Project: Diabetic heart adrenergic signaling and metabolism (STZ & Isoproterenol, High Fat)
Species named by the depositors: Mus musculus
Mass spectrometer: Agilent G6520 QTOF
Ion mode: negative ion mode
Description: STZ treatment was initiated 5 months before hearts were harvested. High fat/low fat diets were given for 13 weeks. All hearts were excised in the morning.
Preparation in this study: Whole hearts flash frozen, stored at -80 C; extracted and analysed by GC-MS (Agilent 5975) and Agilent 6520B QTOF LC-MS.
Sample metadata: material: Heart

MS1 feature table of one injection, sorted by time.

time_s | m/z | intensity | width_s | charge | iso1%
14 | 259.908 | 9.5e2 | 11 | - | -
14 | 197.797 | 8.7e2 | 13 | - | -
14 | 327.007 | 8.5e2 | 8 | - | -
15 | 330.905 | 1.0e3 | 8 | - | -
15 | 291.081 | 9.1e2 | 7 | - | -
17 | 367.228 | 1.2e3 | 15 | - | -
20 | 265.010 | 8.9e2 | 19 | - | -
20 | 176.970 | 7.2e2 | 17 | - | -
21 | 176.887 | 1.2e3 | 14 | - | -
21 | 234.983 | 8.4e2 | 15 | - | -
22 | 380.960 | 9.8e2 | 14 | - | -
22 | 487.259 | 8.5e2 | 20 | - | -
23 | 198.945 | 8.0e2 | 10 | - | -
24 | 234.986 | 9.0e2 | 29 | - | -
25 | 465.102 | 1.4e3 | 11 | - | -
26 | 234.910 | 1.4e3 | 18 | - | -
31 | 196.893 | 1.1e3 | 38 | - | -
32 | 156.936 | 8.3e2 | 32 | - | -
32 | 265.131 | 7.3e2 | 12 | - | -
33 | 329.267 | 9.4e2 | 8 | - | -
33 | 195.797 | 8.0e2 | 12 | - | -
34 | 257.912 | 1.1e3 | 22 | - | -
35 | 176.973 | 7.4e2 | 6 | - | -
36 | 234.983 | 8.3e2 | 9 | - | -
36 | 334.128 | 7.2e2 | 39 | - | -
37 | 519.090 | 1.0e3 | 16 | - | -
37 | 198.942 | 8.9e2 | 25 | - | -
38 | 180.978 | 8.2e2 | 36 | - | -
38 | 134.963 | 7.5e2 | 29 | - | -
40 | 132.859 | 9.4e2 | 96 | - | -
40 | 157.111 | 8.1e2 | 20 | - | -
41 | 325.167 | 7.4e2 | 24 | - | -
42 | 292.874 | 8.9e2 | 13 | - | -
43 | 253.008 | 7.1e2 | 11 | - | -
44 | 259.906 | 8.6e2 | 73 | - | -
45 | 369.220 | 8.6e2 | 10 | - | -
45 | 176.968 | 7.7e2 | 23 | - | -
46 | 327.011 | 1.3e3 | 34 | - | -
46 | 234.987 | 9.2e2 | 11 | - | -
46 | 380.957 | 8.1e2 | 39 | - | -
47 | 209.055 | 1.1e3 | 45 | - | -
47 | 157.110 | 8.5e2 | 12 | - | -
48 | 176.887 | 1.1e3 | 15 | - | -
48 | 248.033 | 7.3e2 | 7 | - | -
49 | 265.015 | 1.2e3 | 29 | - | -
49 | 261.043 | 9.8e2 | 29 | - | -
50 | 196.890 | 9.0e2 | 28 | - | -
50 | 339.020 | 7.6e2 | 7 | - | -
51 | 234.909 | 1.2e3 | 34 | - | -
51 | 220.051 | 7.8e2 | 12 | - | -
52 | 519.085 | 1.2e3 | 15 | - | -
52 | 212.066 | 9.0e2 | 9 | - | -
53 | 521.083 | 7.5e2 | 31 | - | -
54 | 197.795 | 1.1e3 | 73 | - | -
54 | 230.971 | 7.4e2 | 25 | - | -
55 | 318.132 | 8.7e2 | 43 | - | -
55 | 326.018 | 7.8e2 | 47 | - | -
57 | 198.942 | 1.1e3 | 35 | - | -
58 | 316.864 | 1.0e3 | 28 | - | -
58 | 287.896 | 9.0e2 | 38 | - | -
58 | 152.929 | 7.1e2 | 43 | - | -
61 | 330.902 | 9.9e2 | 100 | - | -
61 | 693.942 | 7.0e2 | 31 | - | -
62 | 192.057 | 8.0e2 | 85 | - | -
63 | 176.889 | 9.3e2 | 18 | - | -
64 | 195.798 | 1.1e3 | 36 | - | -
64 | 291.084 | 9.6e2 | 7 | - | -
65 | 291.080 | 9.0e2 | 9 | - | -
65 | 638.181 | 8.4e2 | 110 | - | -
65 | 261.042 | 7.8e2 | 16 | - | -
66 | 160.830 | 7.1e2 | 15 | - | -
67 | 292.874 | 9.3e2 | 42 | - | -
68 | 234.982 | 8.8e2 | 11 | - | -
69 | 402.116 | 7.0e2 | 19 | - | -
70 | 286.082 | 9.2e2 | 8 | - | -
70 | 176.972 | 8.9e2 | 9 | - | -
70 | 314.889 | 7.9e2 | 12 | - | -
71 | 209.921 | 7.2e2 | 19 | - | -
72 | 195.892 | 1.0e3 | 21 | - | -
72 | 280.968 | 8.1e2 | 41 | - | -
72 | 330.956 | 7.5e2 | 15 | - | -
74 | 334.124 | 8.7e2 | 18 | - | -
75 | 466.103 | 8.5e2 | 20 | - | -
77 | 180.980 | 7.5e2 | 34 | - | -
78 | 380.957 | 8.1e2 | 28 | - | -
78 | 1004.970 | 7.5e2 | 35 | - | -
79 | 230.973 | 7.0e2 | 18 | - | -
80 | 193.041 | 1.1e3 | 14 | - | -
81 | 430.956 | 8.3e2 | 9 | - | -
81 | 252.999 | 7.1e2 | 10 | - | -
82 | 318.128 | 7.2e2 | 10 | - | -
83 | 155.937 | 7.7e2 | 21 | - | -
83 | 369.222 | 7.1e2 | 54 | - | -
84 | 196.892 | 9.5e2 | 22 | - | -
86 | 519.087 | 1.2e3 | 38 | - | -
86 | 176.889 | 9.0e2 | 11 | - | -
87 | 291.084 | 7.7e2 | 17 | - | -
88 | 193.043 | 1.2e3 | 48 | - | -
88 | 265.131 | 1.0e3 | 24 | - | -
88 | 466.109 | 8.3e2 | 7 | - | -
90 | 214.902 | 7.7e2 | 27 | - | -
91 | 209.058 | 7.6e2 | 8 | - | -
92 | 198.941 | 1.0e3 | 31 | - | -
92 | 248.031 | 7.4e2 | 13 | - | -
93 | 160.829 | 7.5e2 | 14 | - | -
94 | 195.894 | 9.7e2 | 42 | - | -
95 | 265.013 | 9.2e2 | 47 | - | -
95 | 937.961 | 7.2e2 | 15 | - | -
96 | 234.911 | 9.4e2 | 9 | - | -
96 | 286.084 | 7.9e2 | 18 | - | -
97 | 176.885 | 1.2e3 | 16 | - | -
98 | 120.029 | 1.2e3 | 25 | - | -
98 | 332.253 | 1.2e3 | 10 | - | -
100 | 280.970 | 9.7e2 | 33 | - | -
104 | 196.893 | 7.7e2 | 7 | - | -
104 | 305.066 | 7.3e2 | 8 | - | -
105 | 329.076 | 7.7e2 | 15 | - | -
105 | 176.971 | 7.5e2 | 25 | - | -
105 | 265.011 | 7.0e2 | 12 | - | -
106 | 196.890 | 1.0e3 | 26 | - | -
108 | 444.112 | 1.2e3 | 100 | - | -
108 | 180.978 | 8.5e2 | 16 | - | -
108 | 314.889 | 7.3e2 | 40 | - | -
109 | 165.029 | 1.1e3 | 14 | - | -
109 | 824.944 | 8.7e2 | 47 | - | -
110 | 120.029 | 1.1e3 | 15 | - | -
111 | 198.944 | 8.9e2 | 14 | - | -
112 | 613.876 | 8.2e2 | 28 | - | -
113 | 407.137 | 1.1e3 | 89 | - | -
113 | 197.795 | 1.1e3 | 34 | - | -
113 | 259.905 | 7.6e2 | 36 | - | -
114 | 265.130 | 7.1e2 | 15 | - | -
118 | 326.016 | 9.4e2 | 24 | - | -
118 | 198.941 | 8.9e2 | 11 | - | -
118 | 432.243 | 7.0e2 | 10 | - | -
119 | 227.187 | 8.1e2 | 37 | - | -
120 | 262.994 | 1.4e3 | 15 | - | -
120 | 794.913 | 7.1e2 | 6 | - | -
121 | 233.910 | 1.3e3 | 78 | - | -
121 | 380.952 | 8.7e2 | 24 | - | -
121 | 276.037 | 7.8e2 | 9 | - | -
122 | 193.042 | 1.2e3 | 33 | - | -
122 | 265.135 | 8.6e2 | 9 | - | -
122 | 180.980 | 8.0e2 | 7 | - | -
122 | 318.131 | 7.4e2 | 30 | - | -
123 | 234.908 | 1.3e3 | 72 | - | -
123 | 711.910 | 1.1e3 | 113 | - | -
123 | 214.900 | 8.4e2 | 29 | - | -
123 | 292.874 | 7.7e2 | 15 | - | -
124 | 287.896 | 8.4e2 | 13 | - | -
124 | 288.052 | 7.1e2 | 7 | - | -
125 | 174.944 | 1.1e3 | 110 | - | -
125 | 120.027 | 9.0e2 | 29 | - | -
125 | 130.984 | 8.0e2 | 50 | - | -
127 | 329.075 | 7.6e2 | 16 | - | -
128 | 272.087 | 1.1e3 | 19 | - | -
130 | 600.207 | 8.7e2 | 15 | - | -
131 | 257.909 | 1.1e3 | 69 | - | -
131 | 330.954 | 7.6e2 | 10 | - | -
131 | 286.087 | 7.3e2 | 30 | - | -
133 | 316.867 | 8.8e2 | 7 | - | -
134 | 265.013 | 1.1e3 | 34 | - | -
134 | 192.056 | 8.1e2 | 36 | - | -
134 | 248.033 | 8.1e2 | 22 | - | -
135 | 280.970 | 9.4e2 | 21 | - | -
135 | 253.003 | 7.4e2 | 22 | - | -
136 | 262.991 | 1.2e3 | 26 | - | -
136 | 198.942 | 1.1e3 | 91 | - | -
136 | 692.936 | 8.2e2 | 47 | - | -
136 | 176.970 | 8.1e2 | 11 | - | -
138 | 132.859 | 1.1e3 | 27 | - | -
138 | 422.209 | 9.9e2 | 53 | - | -
138 | 259.907 | 8.5e2 | 57 | - | -
139 | 261.040 | 9.7e2 | 20 | - | -
139 | 202.041 | 9.1e2 | 96 | - | -
140 | 234.985 | 1.1e3 | 187 | - | -
141 | 214.898 | 7.4e2 | 18 | - | -
141 | 110.991 | 7.1e2 | 30 | - | -
142 | 330.959 | 7.8e2 | 19 | - | -
143 | 265.012 | 1.0e3 | 12 | - | -
145 | 332.253 | 1.1e3 | 23 | 1 | 31
145 | 326.014 | 8.5e2 | 8 | - | -
146 | 193.044 | 1.3e3 | 6 | - | -
146 | 176.887 | 1.2e3 | 34 | - | -
146 | 156.938 | 7.6e2 | 34 | - | -
147 | 234.911 | 1.3e3 | 10 | - | -
148 | 173.946 | 1.1e3 | 96 | - | -
150 | 380.959 | 8.0e2 | 13 | - | -
151 | 937.966 | 8.4e2 | 146 | - | -
151 | 230.903 | 7.8e2 | 29 | - | -
151 | 1004.971 | 7.8e2 | 186 | - | -
152 | 176.884 | 1.2e3 | 11 | - | -
152 | 134.961 | 7.3e2 | 61 | - | -
152 | 318.130 | 7.0e2 | 15 | - | -
154 | 316.863 | 8.5e2 | 39 | - | -
155 | 330.902 | 1.1e3 | 51 | - | -
155 | 174.943 | 9.1e2 | 22 | - | -
155 | 261.043 | 8.9e2 | 25 | - | -
156 | 209.054 | 1.0e3 | 93 | - | -
156 | 265.131 | 8.0e2 | 32 | - | -
158 | 339.015 | 1.1e3 | 64 | - | -
158 | 938.952 | 9.1e2 | 47 | - | -
159 | 176.969 | 7.9e2 | 17 | - | -
159 | 316.045 | 7.5e2 | 42 | - | -
160 | 345.074 | 1.3e3 | 12 | - | -
160 | 600.207 | 8.1e2 | 21 | - | -
160 | 199.792 | 7.1e2 | 46 | - | -
161 | 230.973 | 7.1e2 | 14 | - | -
163 | 332.252 | 1.2e3 | 32 | - | -
164 | 257.911 | 1.1e3 | 85 | - | -
164 | 330.956 | 8.9e2 | 29 | - | -
164 | 265.134 | 7.8e2 | 23 | - | -
164 | 347.077 | 7.1e2 | 17 | - | -
165 | 170.821 | 7.6e2 | 9 | - | -
166 | 155.936 | 7.8e2 | 39 | - | -
166 | 248.030 | 7.4e2 | 18 | - | -
167 | 196.892 | 1.1e3 | 104 | - | -
167 | 600.206 | 7.9e2 | 26 | - | -
168 | 265.011 | 9.4e2 | 22 | - | -
169 | 257.907 | 9.0e2 | 7 | - | -
169 | 326.015 | 8.9e2 | 45 | - | -
170 | 180.978 | 8.7e2 | 11 | - | -
171 | 312.889 | 1.2e3 | 8 | - | -
171 | 380.958 | 7.9e2 | 10 | - | -
174 | 253.006 | 7.6e2 | 10 | - | -
176 | 259.965 | 7.2e2 | 9 | - | -
178 | 193.044 | 1.1e3 | 9 | - | -
178 | 444.111 | 9.3e2 | 108 | - | -
179 | 329.076 | 9.6e2 | 47 | - | -
179 | 120.028 | 9.1e2 | 80 | - | -
179 | 155.935 | 7.4e2 | 16 | - | -
184 | 214.900 | 7.5e2 | 65 | - | -
185 | 330.959 | 8.2e2 | 17 | - | -
186 | 265.131 | 9.5e2 | 10 | - | -
186 | 369.221 | 7.5e2 | 42 | - | -
186 | 292.873 | 7.0e2 | 59 | - | -
188 | 316.863 | 7.1e2 | 12 | - | -
189 | 193.042 | 1.3e3 | 72 | - | -
189 | 176.885 | 1.1e3 | 34 | - | -
189 | 110.991 | 7.0e2 | 69 | - | -
191 | 156.938 | 9.6e2 | 28 | - | -
194 | 339.018 | 8.0e2 | 39 | - | -
195 | 312.889 | 1.3e3 | 20 | - | -
198 | 130.983 | 7.9e2 | 11 | - | -
198 | 272.088 | 7.9e2 | 69 | - | -
198 | 248.037 | 7.1e2 | 8 | - | -
198 | 600.213 | 7.1e2 | 6 | - | -
201 | 991.912 | 1.2e3 | 527 | - | -
201 | 330.960 | 7.8e2 | 27 | - | -
203 | 330.903 | 1.2e3 | 93 | - | -
204 | 259.906 | 9.0e2 | 20 | - | -
205 | 465.106 | 1.4e3 | 10 | - | -
205 | 261.045 | 8.7e2 | 10 | - | -
205 | 291.076 | 8.6e2 | 15 | - | -
205 | 230.903 | 8.3e2 | 52 | - | -
205 | 318.131 | 7.8e2 | 59 | - | -
205 | 276.917 | 7.4e2 | 16 | - | -
205 | 1017.921 | 7.2e2 | 37 | - | -
207 | 407.139 | 8.1e2 | 61 | - | -
207 | 162.828 | 7.7e2 | 169 | - | -
208 | 263.041 | 7.2e2 | 8 | - | -
209 | 465.120 | 1.3e3 | 14 | - | -
209 | 265.016 | 8.0e2 | 12 | - | -
210 | 290.045 | 9.8e2 | 21 | - | -
210 | 135.885 | 7.0e2 | 65 | - | -
212 | 212.069 | 9.5e2 | 50 | - | -
213 | 444.115 | 9.4e2 | 11 | - | -
215 | 280.969 | 8.3e2 | 49 | - | -
215 | 230.972 | 8.3e2 | 9 | - | -
215 | 314.889 | 7.3e2 | 47 | - | -
217 | 367.225 | 1.3e3 | 81 | - | -
217 | 638.181 | 8.4e2 | 30 | - | -
218 | 347.075 | 8.8e2 | 12 | - | -
223 | 312.892 | 1.4e3 | 55 | - | -
223 | 198.943 | 1.1e3 | 53 | - | -
223 | 230.971 | 7.8e2 | 5 | - | -
224 | 265.133 | 8.2e2 | 32 | - | -
225 | 380.955 | 7.9e2 | 74 | - | -
225 | 227.185 | 7.5e2 | 14 | - | -
226 | 259.907 | 7.5e2 | 24 | - | -
227 | 196.892 | 8.6e2 | 34 | - | -
229 | 176.887 | 1.3e3 | 21 | - | -
229 | 332.252 | 1.2e3 | 143 | - | -
230 | 262.993 | 1.3e3 | 68 | - | -
230 | 265.015 | 1.0e3 | 11 | - | -
230 | 519.092 | 1.0e3 | 18 | - | -
230 | 152.928 | 7.9e2 | 70 | - | -
231 | 234.908 | 1.1e3 | 35 | - | -
231 | 209.056 | 9.5e2 | 32 | - | -
231 | 329.075 | 9.3e2 | 49 | - | -
232 | 326.018 | 7.2e2 | 18 | - | -
233 | 257.910 | 9.4e2 | 41 | - | -
234 | 173.946 | 1.2e3 | 18 | - | -
234 | 347.070 | 7.1e2 | 10 | - | -
236 | 519.087 | 1.3e3 | 172 | - | -
236 | 636.188 | 1.3e3 | 22 | - | -
236 | 212.068 | 9.3e2 | 78 | - | -
236 | 600.208 | 8.6e2 | 40 | - | -
236 | 638.179 | 7.2e2 | 49 | - | -
237 | 214.902 | 7.6e2 | 14 | - | -
237 | 156.938 | 7.6e2 | 47 | - | -
239 | 312.889 | 1.1e3 | 16 | - | -
239 | 407.135 | 9.4e2 | 44 | - | -
241 | 314.887 | 9.5e2 | 19 | - | -
241 | 188.927 | 7.3e2 | 112 | - | -
241 | 230.975 | 7.3e2 | 20 | - | -
242 | 130.983 | 7.6e2 | 23 | - | -
242 | 272.088 | 7.1e2 | 22 | - | -
243 | 1017.927 | 8.6e2 | 23 | 1 | 45
243 | 120.028 | 8.3e2 | 50 | - | -
243 | 326.013 | 7.9e2 | 35 | - | -
244 | 316.864 | 8.2e2 | 73 | - | -
245 | 241.201 | 8.1e2 | 31 | - | -
245 | 291.084 | 7.6e2 | 6 | - | -
247 | 367.223 | 1.4e3 | 43 | - | -
247 | 227.187 | 1.2e3 | 18 | - | -
247 | 202.041 | 9.2e2 | 123 | - | -
248 | 198.945 | 9.0e2 | 9 | - | -
248 | 286.086 | 8.7e2 | 26 | - | -
248 | 329.072 | 7.4e2 | 11 | - | -
249 | 466.105 | 8.4e2 | 10 | - | -
251 | 134.962 | 7.1e2 | 78 | - | -
255 | 261.042 | 9.8e2 | 50 | - | -
256 | 347.072 | 7.4e2 | 22 | - | -
258 | 248.034 | 8.0e2 | 8 | - | -
258 | 824.943 | 7.4e2 | 26 | - | -
259 | 174.046 | 1.1e3 | 6 | - | -
259 | 176.971 | 9.9e2 | 44 | - | -
262 | 265.013 | 1.1e3 | 32 | - | -
263 | 318.129 | 7.2e2 | 28 | - | -
264 | 280.968 | 8.2e2 | 28 | - | -
264 | 135.885 | 7.2e2 | 39 | - | -
265 | 361.169 | 7.7e2 | 27 | - | -
265 | 257.909 | 7.2e2 | 10 | - | -
266 | 110.992 | 8.0e2 | 33 | - | -
267 | 312.891 | 1.2e3 | 65 | - | -
267 | 711.907 | 9.0e2 | 48 | - | -
268 | 290.044 | 9.2e2 | 49 | - | -
268 | 349.054 | 7.1e2 | 6 | - | -
269 | 330.957 | 8.4e2 | 8 | - | -
270 | 262.991 | 1.0e3 | 20 | - | -
270 | 261.039 | 9.5e2 | 14 | - | -
270 | 256.219 | 8.5e2 | 27 | - | -
271 | 195.894 | 1.1e3 | 178 | - | -
271 | 253.006 | 7.7e2 | 29 | - | -
272 | 230.905 | 7.2e2 | 8 | - | -
273 | 198.940 | 7.8e2 | 11 | - | -
273 | 369.222 | 7.4e2 | 96 | - | -
274 | 196.892 | 1.1e3 | 67 | - | -
275 | 487.249 | 7.9e2 | 19 | - | -
276 | 287.896 | 7.4e2 | 9 | - | -
276 | 318.132 | 7.2e2 | 12 | - | -
277 | 265.132 | 7.7e2 | 67 | - | -
278 | 261.044 | 7.9e2 | 6 | - | -
278 | 98.944 | 7.9e2 | 14 | - | -
278 | 326.015 | 7.7e2 | 11 | - | -
278 | 466.108 | 7.3e2 | 10 | - | -
279 | 265.012 | 8.8e2 | 63 | - | -
282 | 130.984 | 7.4e2 | 21 | - | -
283 | 465.114 | 1.2e3 | 5 | - | -
283 | 176.884 | 1.2e3 | 8 | - | -
283 | 209.054 | 1.1e3 | 40 | - | -
284 | 380.956 | 8.2e2 | 68 | - | -
285 | 422.208 | 8.7e2 | 128 | - | -
285 | 214.900 | 8.6e2 | 105 | - | -
285 | 230.972 | 8.6e2 | 71 | - | -
286 | 198.943 | 8.6e2 | 50 | - | -
286 | 102.968 | 7.6e2 | 32 | - | -
288 | 444.113 | 1.1e3 | 72 | - | -
288 | 110.991 | 7.6e2 | 37 | - | -
289 | 234.984 | 1.1e3 | 44 | - | -
289 | 256.221 | 8.4e2 | 7 | - | -
290 | 171.125 | 9.2e2 | 15 | - | -
290 | 176.889 | 9.2e2 | 19 | - | -
291 | 160.831 | 1.0e3 | 44 | - | -
292 | 195.798 | 1.1e3 | 64 | - | -
293 | 326.016 | 7.9e2 | 14 | - | -
293 | 134.963 | 7.6e2 | 63 | - | -
294 | 174.943 | 9.6e2 | 83 | - | -
295 | 132.859 | 1.2e3 | 81 | - | -
295 | 292.874 | 9.4e2 | 19 | - | -
295 | 257.910 | 8.7e2 | 23 | - | -
295 | 280.970 | 7.8e2 | 32 | - | -
295 | 152.928 | 7.7e2 | 26 | - | -
296 | 234.906 | 1.2e3 | 16 | - | -
296 | 263.084 | 7.3e2 | 6 | - | -
298 | 276.034 | 9.5e2 | 97 | - | -
298 | 290.045 | 8.5e2 | 16 | - | -
298 | 347.068 | 8.1e2 | 50 | - | -
298 | 284.251 | 7.1e2 | 11 | - | -
299 | 465.120 | 1.0e3 | 14 | - | -
299 | 330.955 | 9.4e2 | 9 | - | -
300 | 234.986 | 1.0e3 | 8 | - | -
300 | 135.885 | 7.2e2 | 58 | - | -
301 | 339.016 | 1.1e3 | 71 | - | -
302 | 519.087 | 1.3e3 | 112 | - | -
304 | 287.894 | 7.7e2 | 10 | - | -
307 | 176.970 | 1.1e3 | 56 | - | -
307 | 248.031 | 9.6e2 | 44 | - | -
313 | 157.110 | 7.9e2 | 31 | - | -
